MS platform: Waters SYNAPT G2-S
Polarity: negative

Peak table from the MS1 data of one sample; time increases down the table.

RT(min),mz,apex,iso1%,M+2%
0.30,185.885,1.3e2,-,-
0.85,124.007,1.5e3,-,-
0.85,143.035,1.2e3,-,-
0.85,115.040,1.1e3,-,-
0.85,289.069,6.7e2,-,-
0.91,243.062,1.4e3,-,-
0.91,293.936,1.4e3,-,-
0.91,202.072,1.3e3,-,-
0.91,165.067,1.1e3,-,-
0.91,190.966,9.4e2,-,-
0.99,420.999,1.3e3,30,-
0.99,151.887,1.0e3,-,-
0.99,461.849,9.3e2,-,-
0.99,152.895,8.4e2,-,-
0.99,474.881,8.0e2,-,-
0.99,168.890,7.9e2,-,-
0.99,108.020,6.4e2,-,-
0.99,334.948,6.2e2,-,-
1.05,213.001,1.4e3,-,-
1.05,421.005,1.2e3,-,-
1.05,199.941,1.2e3,-,-
1.05,280.988,8.3e2,-,-
1.05,196.885,5.2e2,-,-
1.05,307.951,4.6e2,-,-
1.11,344.038,1.3e3,-,-
1.11,292.959,1.1e3,-,-
1.11,463.987,9.5e2,-,-
1.11,463.104,8.9e2,-,-
1.11,390.990,7.5e2,-,-
1.11,291.018,6.9e2,-,-
1.11,180.912,6.7e2,-,-
1.11,364.025,5.8e2,-,-
1.19,307.044,1.5e3,-,-
1.19,327.085,1.2e3,-,-
1.19,141.019,1.2e3,-,-
1.19,485.084,9.5e2,-,-
1.19,245.093,8.3e2,-,-
1.19,200.056,4.4e2,-,-
1.19,433.124,4.2e2,-,-
1.24,212.020,7.6e2,-,-
1.32,245.115,1.2e3,-,-
1.32,267.097,1.2e3,-,-
1.32,331.969,6.5e2,-,-
1.32,124.041,4.8e2,-,-
1.32,373.114,3.9e2,-,-
1.32,248.962,3.9e2,-,-
1.32,403.025,3.2e2,-,-
1.38,329.051,1.5e3,-,-
1.38,463.017,1.2e3,-,-
1.38,229.120,9.0e2,-,-
1.38,289.056,8.8e2,-,-
1.38,323.038,5.7e2,-,-
1.38,369.044,5.5e2,-,-
1.38,297.084,3.8e2,-,-
1.46,346.053,1.5e3,-,-
1.46,433.036,9.9e2,-,-
1.46,280.994,7.9e2,-,-
1.46,129.056,7.2e2,-,-
1.46,215.055,6.2e2,-,-
1.52,163.026,1.1e3,-,-
1.52,244.028,1.1e3,-,-
1.52,402.995,1.0e3,-,-
1.52,250.037,6.1e2,-,-
1.52,485.000,5.0e2,-,-
1.58,387.052,1.4e3,-,-
1.58,174.956,1.1e3,-,-
1.58,103.040,1.0e3,-,-
1.58,234.992,9.6e2,-,-
1.58,171.028,8.1e2,-,-
1.58,145.931,7.7e2,-,-
1.58,404.154,6.1e2,-,-
1.66,159.066,1.2e3,-,-
1.66,143.035,1.1e3,-,-
1.66,382.172,9.6e2,-,-
1.66,451.104,9.0e2,-,-
1.66,423.077,8.8e2,-,-
1.72,203.997,7.8e2,-,-
1.80,154.050,1.5e3,-,-
1.86,431.120,1.4e3,-,-
1.86,364.163,1.2e3,-,-
1.86,395.061,1.1e3,-,-
1.86,273.062,9.7e2,-,-
1.86,447.113,9.5e2,-,-
1.94,260.023,1.5e3,-,-
1.94,445.135,1.2e3,-,-
1.94,481.098,1.2e3,-,-
1.94,325.054,9.8e2,-,-
1.94,441.106,6.5e2,-,-
2.00,313.056,8.0e2,-,-
2.06,453.103,1.4e3,-,-
2.06,345.119,1.1e3,-,-
2.06,218.014,8.5e2,-,-
2.28,157.014,1.3e3,-,-
2.28,301.002,8.4e2,-,-
2.42,329.160,1.5e3,-,-
2.42,409.113,1.1e3,-,-
2.42,599.082,1.0e3,-,-
2.42,419.156,9.8e2,-,-
2.48,353.088,1.5e3,-,-
2.48,329.033,1.3e3,-,-
2.48,331.012,1.1e3,-,-
2.48,331.138,9.5e2,-,-
2.48,407.097,8.9e2,-,-
2.48,197.130,7.4e2,-,-
2.54,411.094,1.3e3,-,-
2.54,455.155,1.2e3,-,-
2.54,318.102,1.2e3,-,-
2.54,325.093,9.8e2,-,-
2.54,315.018,7.7e2,-,-
2.54,404.164,7.3e2,-,-
2.63,245.140,1.5e3,-,-
2.63,179.071,1.0e3,-,-
2.68,244.120,1.4e3,-,-
2.68,308.118,1.0e3,-,-
2.68,483.148,7.0e2,-,-
2.68,430.141,6.5e2,-,-
2.83,241.108,1.4e3,-,-
2.83,203.129,8.4e2,-,-
2.91,297.007,8.9e2,-,-
2.97,254.994,1.3e3,-,-
2.97,334.133,8.1e2,-,-
3.02,381.081,1.3e3,-,-
3.02,515.207,6.8e2,-,-
3.11,221.080,1.4e3,-,-
3.11,402.183,1.3e3,-,-
3.11,445.170,1.3e3,-,-
3.11,403.195,9.6e2,-,-
3.11,343.104,9.4e2,-,-
3.11,309.131,8.1e2,-,-
3.11,273.170,7.6e2,-,-
3.11,427.158,6.1e2,-,-
3.11,213.113,5.3e2,-,-
3.11,215.129,2.9e2,-,-
3.16,256.119,1.3e3,-,-
3.16,459.090,7.2e2,-,-
3.16,301.037,5.8e2,-,-
3.24,299.023,1.5e3,-,-
3.24,443.154,1.5e3,42,-
3.24,213.005,1.2e3,-,-
3.24,437.107,1.2e3,-,-
3.24,507.147,8.4e2,-,-
3.24,333.191,7.0e2,-,-
3.24,407.135,6.3e2,-,-
3.24,407.192,6.2e2,-,-
3.24,497.199,5.3e2,-,-
3.24,405.120,4.9e2,-,-
3.30,249.076,1.4e3,-,-
3.30,271.028,1.0e3,-,-
3.30,430.215,9.3e2,-,-
3.30,260.055,9.0e2,-,-
3.30,467.154,8.0e2,-,-
3.38,255.124,1.2e3,-,-
3.38,332.116,1.1e3,-,-
3.38,229.108,9.8e2,-,-
3.38,307.117,7.9e2,-,-
3.38,185.118,7.8e2,-,-
3.38,287.186,7.6e2,-,-
3.38,162.023,7.4e2,-,-
3.38,179.035,6.4e2,-,-
3.38,128.036,5.3e2,-,-
3.44,298.074,1.3e3,-,-
3.44,283.118,1.2e3,-,-
3.44,313.165,1.2e3,-,-
3.44,481.097,8.2e2,-,-
3.44,217.049,6.2e2,-,-
3.44,344.143,6.0e2,-,-
3.44,246.039,4.1e2,-,-
3.44,311.112,4.0e2,-,-
3.44,521.123,3.3e2,-,-
3.44,395.134,2.8e2,-,-
3.50,349.187,1.4e3,-,-
3.50,209.082,4.8e2,-,-
3.50,463.124,2.9e2,-,-
3.50,254.919,2.9e2,-,-
3.58,421.172,1.5e3,-,-
3.58,271.155,1.0e3,-,-
3.58,339.018,9.2e2,-,-
3.58,421.111,7.4e2,-,-
3.58,280.117,6.2e2,-,-
3.64,467.117,1.5e3,-,-
3.64,267.122,1.5e3,-,-
3.64,407.096,1.5e3,-,-
3.64,455.190,1.1e3,-,-
3.64,457.172,7.3e2,-,-
3.64,207.931,5.6e2,-,-
3.72,333.155,1.0e3,-,-
3.72,356.112,4.8e2,-,-
3.72,493.133,4.4e2,-,-
3.72,371.133,3.8e2,-,-
3.78,333.064,1.3e3,-,-
3.78,245.012,1.1e3,-,-
3.78,482.136,8.8e2,-,-
3.78,339.867,4.3e2,-,-
3.78,489.098,2.0e2,-,-
3.86,251.090,7.5e2,-,-
3.86,519.184,4.2e2,-,-
3.86,261.075,3.9e2,-,-
3.86,289.073,3.3e2,-,-
3.86,483.244,2.6e2,-,-
3.92,197.118,1.5e3,-,-
3.92,289.165,1.4e3,-,-
3.92,229.144,1.3e3,-,-
3.92,465.137,1.1e3,28,-
3.92,181.086,4.3e2,-,-
3.92,457.205,4.0e2,-,-
3.92,194.906,3.7e2,-,-
3.92,403.114,3.1e2,-,-
3.92,162.893,1.9e2,-,-
3.97,528.117,1.4e3,-,-
3.97,357.117,8.9e2,-,-
3.97,495.111,8.2e2,-,-
3.97,483.186,6.7e2,-,-
3.97,201.022,6.2e2,-,-
3.97,481.201,4.5e2,-,-
3.97,330.192,3.6e2,-,-
4.05,479.117,1.3e3,-,-
4.05,513.193,7.8e2,-,-
4.05,446.211,7.3e2,-,-
4.05,193.085,4.6e2,-,-
4.05,617.109,3.3e2,-,-
4.05,163.942,3.2e2,-,-
4.11,373.149,1.5e3,-,-
4.11,248.960,1.4e3,-,-
4.11,183.103,1.2e3,-,-
4.11,387.075,6.8e2,-,-
4.11,240.904,3.4e2,-,-
4.19,242.997,8.8e2,-,-
4.19,505.135,4.5e2,-,-
4.19,191.071,4.1e2,-,-
4.19,167.918,3.7e2,-,-
4.19,289.108,3.5e2,-,-
4.19,397.860,3.4e2,-,-
4.19,254.926,3.2e2,-,-
4.19,375.877,2.9e2,-,-
4.19,271.875,2.2e2,-,-
4.19,349.150,2.1e2,-,-
4.19,143.935,2.0e2,-,-
4.25,451.124,9.6e2,-,-
4.25,287.024,7.4e2,-,-
4.25,417.177,5.3e2,-,-
4.25,270.134,5.0e2,-,-
4.25,269.139,5.0e2,-,-
4.25,311.114,4.0e2,-,-
4.25,331.088,3.8e2,-,-
4.25,384.935,3.5e2,-,-
4.33,539.250,1.4e3,35,-
4.33,176.028,1.1e3,-,-
4.33,483.151,9.5e2,-,-
4.33,235.096,6.3e2,-,-
4.33,403.196,3.9e2,-,-
4.33,435.130,2.9e2,-,-
4.33,607.235,2.6e2,-,-
4.39,445.170,1.3e3,-,-
4.39,421.113,1.1e3,-,-
4.39,239.129,6.1e2,-,-
4.39,378.918,5.0e2,-,-
4.39,390.147,2.9e2,-,-
4.45,353.088,8.4e2,-,-
4.45,301.166,7.6e2,-,-
4.45,393.121,1.9e2,-,-
4.53,246.075,1.4e3,-,-
4.53,225.113,1.3e3,-,-
4.53,253.144,3.7e2,-,-
4.53,281.102,3.5e2,-,-
4.59,285.134,1.2e3,-,-
4.59,429.136,8.0e2,-,-
4.59,259.028,8.0e2,-,-
4.59,486.079,3.5e2,-,-
4.67,295.117,1.5e3,-,-
4.67,277.165,8.2e2,-,-
4.67,285.080,4.3e2,-,-
4.72,351.218,1.0e3,-,-
4.72,185.119,8.1e2,-,-
4.80,449.108,1.1e3,-,-
4.80,429.173,6.8e2,-,-
4.80,403.155,5.6e2,-,-
4.80,542.268,3.9e2,-,-
4.80,149.907,3.4e2,-,-
4.86,317.123,1.1e3,-,-
4.86,243.880,6.1e2,-,-
4.86,313.039,5.0e2,-,-
4.86,329.872,2.7e2,-,-
4.92,558.063,3.5e2,-,-
5.00,137.097,1.1e3,-,-
5.00,383.132,6.7e2,-,-
5.00,273.078,6.5e2,-,-
5.00,183.102,4.5e2,-,-
5.00,240.906,2.9e2,-,-
5.06,289.885,8.8e2,-,-
5.06,453.173,8.7e2,-,-
5.06,378.919,4.6e2,-,-
5.06,176.027,3.1e2,-,-
5.06,211.908,2.4e2,-,-
5.06,158.979,2.3e2,-,-
5.06,186.938,2.2e2,-,-
5.14,130.966,1.5e3,-,-
5.14,401.181,1.2e3,-,-
5.14,185.118,1.1e3,-,-
5.14,146.961,8.8e2,-,-
5.14,186.931,5.6e2,-,-
5.14,253.105,2.9e2,-,-
5.14,405.119,2.4e2,-,-
5.14,178.949,2.2e2,-,-
5.14,475.219,2.1e2,-,-
5.19,375.166,1.1e3,-,-
5.19,262.111,4.3e2,-,-
5.19,352.854,4.1e2,-,-
5.19,304.914,3.6e2,-,-
5.27,341.158,1.1e3,-,-
5.27,377.088,9.5e2,-,-
5.27,384.935,5.5e2,-,-
5.27,164.927,2.3e2,-,-
5.33,499.084,1.2e3,-,-
5.33,242.943,1.0e3,-,-
5.33,101.941,9.4e2,-,-
5.33,254.928,3.6e2,-,-
5.33,240.903,3.5e2,-,-
5.33,365.884,3.2e2,-,-
5.33,475.837,2.5e2,-,-
5.33,407.850,2.4e2,-,-
5.33,375.879,2.2e2,-,-
5.33,227.886,2.0e2,-,-
5.39,276.128,9.3e2,-,-
5.39,525.235,6.3e2,-,-
5.39,190.928,3.0e2,-,-
5.39,520.910,2.9e2,-,-
5.39,254.916,2.6e2,-,-
5.39,161.926,2.6e2,-,-
5.39,100.934,1.9e2,-,-
5.47,180.973,1.1e3,-,-
5.47,316.948,1.0e3,-,-
5.47,195.913,9.5e2,-,-
5.47,525.159,8.7e2,-,-
5.47,397.114,8.0e2,-,-
5.47,178.978,2.5e2,-,-
5.47,160.893,1.8e2,-,-
5.53,207.932,6.8e2,-,-
5.53,219.066,6.3e2,-,-
5.53,471.188,5.7e2,-,-
5.53,357.054,4.6e2,-,-
5.53,361.186,4.4e2,-,-
5.61,151.924,9.1e2,-,-
5.61,289.068,9.1e2,-,-
5.61,452.923,6.4e2,-,-
5.61,310.931,5.2e2,-,-
5.61,344.021,5.0e2,-,-
5.61,505.133,3.0e2,-,-
5.61,446.906,2.6e2,-,-
5.67,383.135,1.0e3,-,-
5.75,163.077,9.5e2,-,-
5.75,181.087,6.6e2,-,-
5.75,391.162,6.5e2,-,-
5.75,381.119,5.9e2,-,-
5.75,325.129,5.6e2,-,-
5.80,240.911,4.5e2,-,-
5.86,259.155,8.6e2,-,-
5.86,477.136,7.8e2,-,-
5.86,453.138,6.9e2,-,-
5.86,297.042,6.6e2,-,-
5.86,491.117,3.5e2,-,-
5.94,253.107,1.1e3,-,-
5.94,445.170,9.7e2,-,-
5.94,379.102,7.3e2,-,-
5.94,359.171,6.9e2,-,-
5.94,435.131,5.2e2,-,-
5.94,447.128,4.8e2,-,-
6.00,272.151,1.1e3,-,-
6.00,413.143,9.1e2,-,-
6.08,361.150,1.3e3,-,-
6.08,485.200,1.1e3,-,-
6.08,443.157,9.1e2,-,-
6.08,238.078,7.1e2,-,-
6.08,348.148,6.0e2,-,-
6.14,284.150,1.1e3,-,-
6.22,360.184,1.5e3,-,-
6.22,157.014,6.7e2,-,-
6.22,374.163,6.2e2,-,-
6.22,317.197,5.5e2,-,-
6.22,360.147,5.2e2,-,-
6.28,412.131,1.4e3,-,-
6.28,545.259,8.2e2,-,-
6.28,375.201,8.1e2,-,-
6.28,329.197,6.4e2,-,-
6.28,465.175,5.4e2,-,-
6.28,449.237,3.8e2,-,-
6.34,491.214,1.3e3,-,-
6.34,295.155,6.5e2,-,-
6.34,362.162,6.4e2,-,-
6.34,199.134,6.0e2,-,-
6.42,347.186,1.1e3,-,-
6.42,535.312,1.1e3,-,-
6.42,486.238,9.6e2,-,-
6.42,517.267,4.4e2,-,-
6.48,311.150,1.3e3,-,-
6.48,523.215,8.6e2,-,-
6.48,501.233,8.1e2,-,-
6.48,371.243,8.1e2,-,-
6.56,469.169,1.4e3,-,-
6.56,451.158,1.3e3,-,-
6.56,283.155,1.2e3,-,-
